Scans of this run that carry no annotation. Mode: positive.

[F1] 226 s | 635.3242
163.1138|6 219.1743|4
223.0504|5 250.1792|2
279.1125|2 361.0837|3
411.0770|1 467.1316|7
467.1415|1 523.1946|10
523.2153|6 579.2522|13
579.2808|7 618.4130|4
635.3228|100

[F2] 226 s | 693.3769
59.0632|5 184.0678|2
301.1385|9 301.1534|4
302.1288|7 302.1559|5
303.1422|5 413.2633|20
413.2921|2 414.2729|50
415.2693|27 415.2928|13
578.5234|27 676.5004|7
693.3750|100

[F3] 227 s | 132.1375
55.0299|4 58.0665|4
58.0739|8 72.0841|3
73.0442|3 86.0983|85
100.1094|3 114.1302|10
114.1394|3 115.0879|23
115.1378|4 132.1383|100

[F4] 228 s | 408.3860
113.1325|3 149.0230|100
167.0334|18 261.1479|4
279.1604|15 391.2840|83
408.3910|9

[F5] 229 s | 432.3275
107.0866|3 119.0859|35
135.0800|18 159.0643|3
281.1379|9 355.2838|6
415.2092|100

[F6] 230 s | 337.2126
55.0589|4 59.0635|100
83.0859|3 95.0862|7
98.1037|3 109.1001|3
150.1412|3 185.1720|4
201.0448|3 210.1862|5
212.2067|4 220.2078|3
241.2435|5 255.2458|4
267.2598|3 279.0904|4
302.2856|11 302.2990|10
319.2992|10 320.3013|91
337.2137|73

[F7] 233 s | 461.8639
57.0742|7 71.0569|3
71.0670|4 89.0616|12
155.1798|4 177.1091|25
265.1633|8 318.7030|6
444.8414|13 444.8899|13
452.8351|13 453.3522|83
460.2690|7 461.8670|100

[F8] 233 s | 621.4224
59.0641|10 229.1344|2
231.0688|2 480.4109|2
495.1678|1 556.2758|2
604.3306|1 621.4256|100

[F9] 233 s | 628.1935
207.0323|7 223.0629|23
241.0737|5 266.9958|18
281.0493|18 297.0792|8
341.0203|17 350.3435|5
355.0698|89 371.1010|100
429.0864|20 445.1228|32
593.1475|5 593.1646|8
611.1548|5 611.1750|5
611.3201|8 611.4348|4
628.1974|88

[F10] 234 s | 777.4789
163.1210|3 179.1044|10
203.1411|2 217.1604|2
219.1746|36 260.1637|2
306.1056|3 346.1714|5
468.2132|4 470.2359|2
524.2640|17 524.3096|5
564.3409|2 592.2836|4
592.3006|2 604.5388|3
630.3203|8 648.3320|27
662.6153|2 686.3570|2
686.3893|2 704.3884|12
715.1966|2 742.4294|3
742.4512|2 759.3995|4
760.4714|2 777.4847|100

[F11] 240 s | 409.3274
71.0868|2 113.1350|1
149.0231|34 150.0257|15
167.0311|4 168.0373|2
279.1555|2 280.1520|1
280.1681|1 392.2898|24
409.3289|100

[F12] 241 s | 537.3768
59.0656|5 69.0334|5
83.0881|4 111.0479|5
129.0528|7 146.1530|5
147.0635|5 147.0738|3
281.0666|3 282.0329|3
282.0518|3 385.2992|92
403.2855|6 403.3065|64
420.3202|5 496.3142|8
520.4479|8 537.3815|100

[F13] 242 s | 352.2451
67.0535|7 74.0976|100
84.0881|5 88.1111|5
270.2732|26 279.0952|27
279.1693|5 317.2132|5
335.2737|19 352.2486|38

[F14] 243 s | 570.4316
133.0638|2 177.0910|40
371.2095|10 553.4373|2
570.4378|100

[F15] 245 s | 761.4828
179.1070|5 219.1745|86
688.3977|4 744.4572|11
761.4860|100

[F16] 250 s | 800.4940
59.0618|2 102.1264|2
113.1322|1 149.0218|6
150.0295|2 167.0329|2
262.1464|2 279.1606|2
280.1713|1 391.2887|18
392.2885|32 393.2916|16
408.3183|2 409.3057|1
410.2831|3 410.3195|1
413.2620|4 414.2740|4
430.2444|3 651.2762|2
782.5778|2 800.4975|100

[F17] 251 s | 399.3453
55.0565|7 57.0713|16
59.0647|14 69.0726|10
88.1132|11 123.1139|3
129.0503|10 129.0583|7
159.1144|15 171.0931|8
175.0162|100 199.0663|13
199.0753|9 205.1955|17
213.1276|18 234.9001|14
255.1967|37 256.9569|37
299.1681|21 317.1205|54
322.1693|22 338.9559|22
338.9733|8 353.3217|23
363.3044|17 381.3300|74
382.3616|15 382.3850|33

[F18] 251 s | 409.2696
57.0745|4 71.0857|5
113.1308|4 149.0224|100
150.0255|54 167.0330|17
168.0375|9 261.1484|3
262.1562|4 279.1610|5
280.1641|11 392.2893|96
409.2753|30

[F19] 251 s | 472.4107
59.0631|6 102.1284|47
139.0788|8 352.2563|56
353.2348|9 353.2514|5
405.3828|46 413.2642|100
414.2715|68 437.3736|3
455.3074|14 472.4048|30

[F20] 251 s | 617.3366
59.0648|10 111.1233|5
147.0218|2 149.0186|5
199.0300|11 244.9952|56
301.0650|6 355.1118|61
395.1077|19 413.2684|3
451.1608|68 451.1854|13
507.2295|42 507.2473|14
561.2840|15 617.3312|100

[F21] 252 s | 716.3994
119.0842|14 271.1445|4
285.1681|17 324.3275|5
431.2221|19 431.2439|11
438.1923|7 563.2955|4
565.3040|55 699.3795|100
699.5399|9 716.4016|82

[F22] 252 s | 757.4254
59.0626|2 365.1442|1
367.2401|2 603.5280|1
695.3074|1 695.3967|2
697.3372|2 713.1773|2
713.2659|1 757.4265|100

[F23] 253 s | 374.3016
91.0567|9 93.0726|9
105.0724|11 107.0881|8
117.0687|9 119.0866|12
121.0997|9 129.0677|10
131.0862|19 133.1024|9
143.0857|14 145.0952|11
147.1159|12 159.1207|18
161.1346|16 163.1465|13
173.1368|17 189.1322|11
213.1663|11 213.1826|9
215.1766|18 223.1428|19
229.1602|13 237.1673|9
255.1709|9 293.2254|10
357.2778|17 374.3059|100

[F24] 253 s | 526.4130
59.0654|2 133.0657|8
177.0911|58 177.1060|10
225.1854|2 327.1812|14
425.2870|6 466.2817|6
485.2357|3 508.3409|3
509.3533|3 526.4102|100

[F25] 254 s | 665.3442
119.0865|12 131.0895|3
133.0644|12 209.1395|1
220.1277|1 235.1514|4
237.1648|21 249.1175|1
251.1365|1 279.1183|5
295.1184|1 307.1269|2
367.2542|1 369.2314|1
411.1792|11 413.1992|4
429.1827|5 429.1929|4
441.1805|5 441.2062|2
531.2675|2 545.2529|7
607.4506|1 624.2990|2
665.3479|100

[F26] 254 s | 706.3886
88.1144|100 184.0706|19
428.2831|3 565.4922|8
620.3027|12 646.4056|4

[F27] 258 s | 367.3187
88.0789|3 88.1126|83
89.1152|25 322.3182|5
326.3399|4 349.3374|3
367.3204|100

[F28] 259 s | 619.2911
103.0821|1 305.0873|1
417.2227|3 589.2656|2
589.3000|17 619.2982|100

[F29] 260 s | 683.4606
59.0611|8 119.0842|8
119.0926|7 133.0660|9
237.1684|8 238.1572|9
301.1406|5 307.1112|6
308.1185|5 397.2001|9
411.1912|4 412.1731|8
413.2730|4 441.1812|9
442.1778|8 442.2029|4
531.2726|15 532.2726|39
545.2637|3 545.2900|3
546.2516|10 623.3009|7
623.3252|6 642.2714|25
642.3137|5 666.3461|100
666.4179|23 666.4701|9

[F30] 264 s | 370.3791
58.8909|4 59.0638|90
88.1110|17 102.1244|5
127.0858|4 137.1421|7
227.1260|6 309.9771|9
310.1436|9 312.3289|33
312.3463|13 317.3336|4
325.3336|5 353.3398|51
370.3838|100

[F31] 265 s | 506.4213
59.0713|2 88.1137|51
116.0801|2 116.1072|3
116.1466|5 147.0249|4
157.1215|2 175.0202|2
321.0331|5 321.1201|2
321.1416|3 335.1894|2
377.0918|12 377.1904|20
377.3092|3 433.1418|10
433.1629|3 433.2419|2
433.2684|2 471.2116|2
488.4209|2 489.2018|19
489.2697|2 489.3145|16
504.7633|2 506.4177|100

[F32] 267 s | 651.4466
130.0228|2 184.0788|2
198.0875|27 219.1740|21
261.1087|5 301.1454|1
302.1438|1 312.3258|5
313.3290|9 314.1319|1
314.1817|1 314.3407|17
321.3204|1 322.3169|1
338.3383|4 339.3444|8
340.3475|4 413.2592|2
416.2540|33 634.4170|11
651.4467|100

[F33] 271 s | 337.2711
59.0633|100 254.1537|8
279.1003|11 303.3085|14
321.3125|18 337.2748|15

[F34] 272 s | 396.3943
59.0633|86 338.3408|13
396.3937|100

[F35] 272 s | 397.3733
59.0630|28 60.0648|5
303.3059|6 321.3134|10
338.3423|100 339.3459|6

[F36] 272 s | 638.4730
301.1410|17 377.0919|4
621.3106|100

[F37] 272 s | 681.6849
344.3502|100 608.3965|4
621.3132|23 664.4543|14
681.6786|45

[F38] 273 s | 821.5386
219.1732|19 350.1709|45
568.3388|38 786.4996|100
804.5125|8

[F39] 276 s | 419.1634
57.0742|5 71.0873|17
85.1029|11 127.1492|15
147.1152|3 149.0236|71
167.0323|6 275.1644|23
281.1220|2 293.1735|19
335.1841|2 337.1835|6
362.0981|3 363.1114|3
419.1652|100

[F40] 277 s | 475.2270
147.0202|5 165.0279|3
335.1750|4 362.1027|6
362.1933|5 363.1039|8
363.2018|4 417.1635|11
418.1625|28 418.2564|4
419.1653|100 419.2684|4
475.2293|64

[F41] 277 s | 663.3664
59.0609|2 59.0675|2
326.3354|1 439.1884|1
439.2023|4 495.2684|9
509.1972|2 510.1930|1
551.3135|1 551.3374|7
551.3535|2 565.2723|1
566.2468|1 605.2910|1
605.3196|4 605.3518|1
607.3951|13 621.3076|4
621.3365|1 643.2806|4
663.3690|100

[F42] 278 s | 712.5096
59.0608|1 88.1136|20
89.1170|7 102.1283|1
374.9187|2 417.1717|2
565.2220|2 621.3110|17
621.3292|2 623.3216|3
624.3289|1 644.3052|9
677.5009|3 694.3503|2
694.3744|9 695.4147|3
695.4620|2 710.1728|2
712.5036|100

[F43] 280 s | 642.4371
512.1957|8 513.1950|10
568.2626|5 569.2629|11
624.3242|5 625.3230|100
625.4116|6 642.4398|5

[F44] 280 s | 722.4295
102.1288|26 509.1836|7
565.2492|6 621.3109|100
722.4249|92

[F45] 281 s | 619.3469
279.1099|15 509.1821|100
565.2296|21

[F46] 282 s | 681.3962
215.1422|3 223.0509|6
271.2053|8 279.1136|9
335.1765|14 453.1217|13
509.1837|39 565.2467|46
621.3085|100 622.3197|7

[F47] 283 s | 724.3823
102.1283|18 103.1314|6
511.1838|4 566.2581|3
567.2555|3 621.3132|13
622.3140|32 623.3148|100
683.2410|18

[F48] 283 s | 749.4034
87.0552|14 128.1217|4
129.1014|71 129.1368|4
184.0681|3 621.3019|5
643.2915|17 708.2155|7
732.5162|3 749.4034|100

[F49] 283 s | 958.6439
509.1837|9 565.2469|11
621.3108|100 958.6475|55

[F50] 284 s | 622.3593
215.1434|6 216.1466|5
223.0526|20 224.0560|11
241.0629|3 271.2064|11
272.2101|14 279.1154|18
280.1189|15 335.1781|15
336.1816|19 397.0602|5
398.0654|6 433.1548|6
434.1588|9 453.1242|20
454.1275|32 509.1863|43
510.1895|100 565.2488|15
566.2521|79 620.3272|4

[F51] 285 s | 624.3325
216.1483|4 223.0519|10
224.0543|10 225.0559|8
271.2059|4 272.2078|9
273.2114|5 274.2155|4
279.1166|7 280.1192|11
281.1189|9 335.1819|4
336.1817|11 337.1854|11
338.1866|7 399.0681|6
400.0689|3 435.1618|6
436.1634|3 454.1258|8
455.1292|18 456.1292|18
510.1902|13 511.1916|55
512.1931|100 566.2612|4
567.2567|32 568.2545|90

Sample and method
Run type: pooled QC
Dataset: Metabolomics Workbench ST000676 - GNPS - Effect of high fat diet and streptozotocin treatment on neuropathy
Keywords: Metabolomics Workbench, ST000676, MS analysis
